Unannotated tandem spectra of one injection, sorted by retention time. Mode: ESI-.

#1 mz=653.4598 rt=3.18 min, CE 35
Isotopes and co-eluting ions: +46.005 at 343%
over 30%: 497.858,412.497,346.198,86.984.

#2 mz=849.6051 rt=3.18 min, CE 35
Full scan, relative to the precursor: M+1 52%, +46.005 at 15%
over 30%: 849.604. 10 to 30%: 255.231,831.593,301.325. up to 10%: 408.119,227.017,205.037,257.950,308.055,126.054,100.933,123.849,95.038.

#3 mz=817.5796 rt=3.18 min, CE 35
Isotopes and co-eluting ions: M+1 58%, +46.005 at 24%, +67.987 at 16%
over 30%: 817.579. 10 to 30%: 125.096,281.247,525.377,187.096,376.267,234.777,255.092,686.127,191.221,207.190. up to 10%: 91.924,98.868.

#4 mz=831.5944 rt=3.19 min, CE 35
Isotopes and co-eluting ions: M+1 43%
over 30%: 831.594. 10 to 30%: 255.231,197.117. up to 10%: 295.226,179.107,377.688,545.954,314.958,153.884.

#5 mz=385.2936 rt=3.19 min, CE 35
over 30%: 112.985. 10 to 30%: 180.911,248.899,180.973. up to 10%: 248.959,305.678,272.701,180.920,358.972,143.039,283.727,80.897.

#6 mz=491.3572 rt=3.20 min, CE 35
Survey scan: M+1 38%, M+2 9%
over 30%: 89.024,179.863,100.933,459.500,281.836,82.935,306.168,86.093,79.981,405.062,158.975.

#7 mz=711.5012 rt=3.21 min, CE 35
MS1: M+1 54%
over 30%: 229.112,654.048,550.854,184.838,119.008,467.177,337.298.

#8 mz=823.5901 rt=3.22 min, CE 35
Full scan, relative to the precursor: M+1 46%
over 30%: 823.590. 10 to 30%: 805.578,255.230,793.657,809.358,310.725,301.374,340.792,115.920,216.065,100.933,209.244,136.161,107.016.

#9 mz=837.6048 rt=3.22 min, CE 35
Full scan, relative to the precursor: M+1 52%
over 30%: 837.604. 10 to 30%: 781.111,187.096,125.097. up to 10%: 255.231,572.557,281.247,400.319,173.908,157.867,121.944,115.931.

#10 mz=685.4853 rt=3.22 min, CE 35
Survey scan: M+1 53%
over 30%: 253.215,639.419,232.146,507.321,575.957,221.870,633.020,278.274,218.927,221.266,189.225.

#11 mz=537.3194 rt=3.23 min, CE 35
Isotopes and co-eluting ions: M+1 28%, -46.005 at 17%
over 30%: 459.325. up to 10%: 112.985,359.095,122.833,127.880,478.970,166.844,333.929.

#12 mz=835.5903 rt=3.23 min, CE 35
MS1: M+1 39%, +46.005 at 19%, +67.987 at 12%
over 30%: 835.594. 10 to 30%: 281.246,817.354,811.203,255.232,427.077,125.096,377.911,133.064. up to 10%: 113.016,91.908.

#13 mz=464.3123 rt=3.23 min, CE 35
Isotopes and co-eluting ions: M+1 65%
over 30%: 464.313,191.945. 10 to 30%: 392.658,129.052,420.174,383.329,129.138,217.270,356.123,169.858,104.075,418.151,257.933.

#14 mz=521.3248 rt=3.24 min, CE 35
over 30%: 477.393,163.112,460.296. 10 to 30%: 475.320,112.985. up to 10%: 267.268,248.899,248.959,316.886,384.872,185.888,253.014.

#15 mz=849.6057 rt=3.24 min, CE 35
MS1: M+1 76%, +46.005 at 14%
over 30%: 849.606,255.231. 10 to 30%: 281.246,658.705,430.142,100.933,137.084. up to 10%: 89.111.

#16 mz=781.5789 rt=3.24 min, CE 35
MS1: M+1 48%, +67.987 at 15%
over 30%: 781.579. 10 to 30%: 255.231,452.523,158.975,307.751. up to 10%: 100.933,129.125,115.920,102.112.

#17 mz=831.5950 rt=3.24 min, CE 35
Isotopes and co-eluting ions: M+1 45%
over 30%: 831.595. 10 to 30%: 255.231,295.226. up to 10%: 197.117,281.246,332.900,319.199,444.855,553.373,470.815,411.950,236.876,130.094,250.185,169.875,104.075.

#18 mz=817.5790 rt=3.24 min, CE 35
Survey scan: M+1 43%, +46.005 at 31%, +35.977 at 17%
over 30%: 817.577. 10 to 30%: 442.774,336.810,777.677,331.197,492.387,281.246,595.446,187.096,125.096,155.980.

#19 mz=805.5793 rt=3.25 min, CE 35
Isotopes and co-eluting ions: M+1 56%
over 30%: 805.577,627.517,759.614. 10 to 30%: 158.974,736.691,195.995,339.353,148.027. up to 10%: 170.869,182.186,87.123.

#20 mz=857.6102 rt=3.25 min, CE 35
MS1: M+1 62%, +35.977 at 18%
over 30%: 857.609. 10 to 30%: 281.247,197.118,432.256,295.226,429.243,240.004,678.292,418.009,150.825,254.779. up to 10%: 283.685,184.053,100.933,99.003.

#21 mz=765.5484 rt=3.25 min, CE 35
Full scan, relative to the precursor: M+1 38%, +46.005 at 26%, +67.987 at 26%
over 30%: 765.549,719.569,125.096,529.520,226.006,719.375,400.354,571.846,490.457,331.019,170.905. 10 to 30%: 111.040,126.083,91.911.

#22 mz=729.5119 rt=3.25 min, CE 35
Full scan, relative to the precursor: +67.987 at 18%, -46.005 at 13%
over 30%: 281.249,406.666,410.780,722.914,174.969. 10 to 30%: 142.946,357.915,382.782,251.187,124.128,167.002,164.813,170.975.

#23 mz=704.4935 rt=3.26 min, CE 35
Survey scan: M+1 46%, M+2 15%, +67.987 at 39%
over 30%: 167.920,209.955,369.365,216.124,362.782,494.919,448.508,267.843.

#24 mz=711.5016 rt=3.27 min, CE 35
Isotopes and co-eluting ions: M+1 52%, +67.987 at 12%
over 30%: 281.249,327.883,327.169,478.840,495.567,424.695,102.928,81.095.

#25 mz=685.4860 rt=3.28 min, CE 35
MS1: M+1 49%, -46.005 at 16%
over 30%: 253.215,507.318,255.232,639.413,112.985,158.975,594.244,124.984,180.870,248.839,143.160,443.696,457.526,354.984,204.812,150.898,110.066,213.230.

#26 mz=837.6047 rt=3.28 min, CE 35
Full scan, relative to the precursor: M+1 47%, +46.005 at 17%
over 30%: 837.604. 10 to 30%: 587.899,486.871. up to 10%: 777.547,125.096,265.899,663.208,465.992,739.326,622.924,151.036,195.992,197.857,128.112.

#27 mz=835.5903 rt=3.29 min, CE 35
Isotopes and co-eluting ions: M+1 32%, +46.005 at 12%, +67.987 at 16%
over 30%: 835.595. 10 to 30%: 817.581,772.984,281.246,699.557,709.417,420.118,261.969,456.012,311.995,125.096. up to 10%: 94.097,90.993.

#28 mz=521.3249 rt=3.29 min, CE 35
over 30%: 477.393,163.112,460.296,475.320. 10 to 30%: 112.985. up to 10%: 267.268,248.899,248.959,384.873,207.101,316.947,106.042,180.972,316.887,230.975,159.152,124.045.

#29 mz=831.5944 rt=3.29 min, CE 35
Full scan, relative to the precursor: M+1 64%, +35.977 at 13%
over 30%: 831.595. 10 to 30%: 197.117,255.231,623.650. up to 10%: 281.246,295.226,365.811,293.985,416.454,162.020,99.927.

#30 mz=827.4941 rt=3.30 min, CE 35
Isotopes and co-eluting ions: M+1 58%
over 30%: 158.974,100.933,115.920. 10 to 30%: 124.087. up to 10%: 108.924,126.050.

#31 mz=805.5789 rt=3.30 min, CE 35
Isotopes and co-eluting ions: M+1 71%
over 30%: 805.579,627.517,759.613. 10 to 30%: 695.022,187.215,231.907,791.724,279.119,208.970,158.975. up to 10%: 123.161,154.000,151.969,121.911,111.081,132.168,94.929,95.896,92.950,94.906,94.925.

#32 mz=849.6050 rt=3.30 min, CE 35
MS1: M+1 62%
over 30%: 849.606. 10 to 30%: 112.985,831.595,416.653,422.421,460.002,188.194,201.955. up to 10%: 98.042,97.983,93.941.

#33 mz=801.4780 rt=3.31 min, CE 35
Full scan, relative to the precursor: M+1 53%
over 30%: 158.974,100.933,115.920. 10 to 30%: 371.417,509.818,173.987,551.766,591.685,506.156,569.708,155.012,184.849.

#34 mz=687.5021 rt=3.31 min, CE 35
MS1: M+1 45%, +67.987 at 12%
over 30%: 255.231. 10 to 30%: 329.231,311.220. up to 10%: 162.072,283.262,567.460,531.995,613.182,228.075,162.799,277.232,95.060,156.924,468.301.

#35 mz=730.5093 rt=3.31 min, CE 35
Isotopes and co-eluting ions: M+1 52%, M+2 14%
over 30%: 684.436,462.288,552.338,158.976,594.386,115.921,100.934. 10 to 30%: 282.252,375.240,584.111,88.937,209.118. up to 10%: 100.851.

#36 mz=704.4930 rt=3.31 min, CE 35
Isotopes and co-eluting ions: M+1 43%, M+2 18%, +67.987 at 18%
over 30%: 470.735,470.773,168.121,245.720,192.234,496.335,166.195.

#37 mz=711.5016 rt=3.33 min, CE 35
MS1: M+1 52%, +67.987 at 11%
over 30%: 281.249. 10 to 30%: 647.338,209.118,155.108,327.220,320.890,383.472,254.984,250.305,214.058,210.894,428.518,88.902,213.064,107.125.

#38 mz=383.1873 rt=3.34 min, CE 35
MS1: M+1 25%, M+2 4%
over 30%: 383.187,116.928. 10 to 30%: 99.925. up to 10%: 100.933,115.920,84.938,339.198,353.177,371.187,253.252,321.187.

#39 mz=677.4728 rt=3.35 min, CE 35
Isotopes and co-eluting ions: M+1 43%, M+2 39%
over 30%: 471.265,391.283,468.267,258.198,537.359,149.852.

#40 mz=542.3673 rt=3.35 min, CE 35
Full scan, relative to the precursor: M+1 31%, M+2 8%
over 30%: 173.406. 10 to 30%: 170.703,105.373,200.198. up to 10%: 82.365,176.056,134.458,297.305.

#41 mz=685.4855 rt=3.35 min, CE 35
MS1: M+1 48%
over 30%: 255.231,413.220. 10 to 30%: 174.955,209.117,155.107,507.316,639.410. up to 10%: 253.216,481.205,460.102,649.514,173.893,139.837,240.824,402.057,137.096,292.261.

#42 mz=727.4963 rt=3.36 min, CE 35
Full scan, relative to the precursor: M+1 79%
over 30%: 281.249. up to 10%: 246.104,645.482,472.066,213.113,211.164,307.128,220.281,103.959,530.693,98.112,116.977.

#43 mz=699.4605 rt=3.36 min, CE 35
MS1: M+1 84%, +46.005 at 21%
over 30%: 255.233. 10 to 30%: 307.191. up to 10%: 325.203,659.223,590.295,607.791,655.442,182.877,177.896,111.082.

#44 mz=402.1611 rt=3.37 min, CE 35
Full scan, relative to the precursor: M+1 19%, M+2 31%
over 30%: 402.161. 10 to 30%: 366.185,118.899,99.925. up to 10%: 135.902,327.387,116.928,104.989,158.131,174.084,306.791,107.962,352.801,158.951.

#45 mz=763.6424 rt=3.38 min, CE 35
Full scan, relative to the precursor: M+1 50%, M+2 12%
over 30%: 419.350,627.517,341.304,137.060. 10 to 30%: 717.567,283.262,155.070,479.372. up to 10%: 193.086,703.531,151.075,127.075,281.284,461.363,323.294,165.091,680.993,269.340,283.247,320.949,239.104,361.914,318.751,279.269,152.845,244.924,198.051,112.111.

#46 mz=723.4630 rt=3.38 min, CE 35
over 30%: 125.097. 10 to 30%: 269.212,187.097,513.342,261.134,471.331,199.171,537.497,407.870,544.526,173.917,255.232,426.308,261.236,359.747.

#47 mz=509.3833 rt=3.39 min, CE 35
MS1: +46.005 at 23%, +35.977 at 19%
over 30%: 421.367,445.367,463.376,177.091,267.106,206.121,283.060,287.859,111.025.

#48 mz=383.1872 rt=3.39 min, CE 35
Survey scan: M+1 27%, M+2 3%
over 30%: 383.187,116.928. 10 to 30%: 99.925. up to 10%: 100.933,115.920,84.938,339.198,371.188,353.177,253.252,321.187.

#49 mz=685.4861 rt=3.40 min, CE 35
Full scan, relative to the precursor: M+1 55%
over 30%: 255.231,209.117,155.107. 10 to 30%: 413.220,507.318,174.955. up to 10%: 639.418,481.207,639.221,676.498,180.898,164.035,419.840,525.577.

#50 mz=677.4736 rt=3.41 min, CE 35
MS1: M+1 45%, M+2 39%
over 30%: 184.223,79.905,479.291,111.020,436.791,382.381,373.952,111.979.

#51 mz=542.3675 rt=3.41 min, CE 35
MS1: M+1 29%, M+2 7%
over 30%: 382.338,113.060,115.039,168.851,184.921,270.023,186.891,436.349.

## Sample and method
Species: Homo sapiens
MS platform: Obitrap ID-X Tribrid
Time: 2-10 days (fresh, pre-placement)
Material: tibial bone
Method: HILIC, negative ESI, metabolomics
Decomposition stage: Fresh
Clinical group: deceased body donor
Dataset: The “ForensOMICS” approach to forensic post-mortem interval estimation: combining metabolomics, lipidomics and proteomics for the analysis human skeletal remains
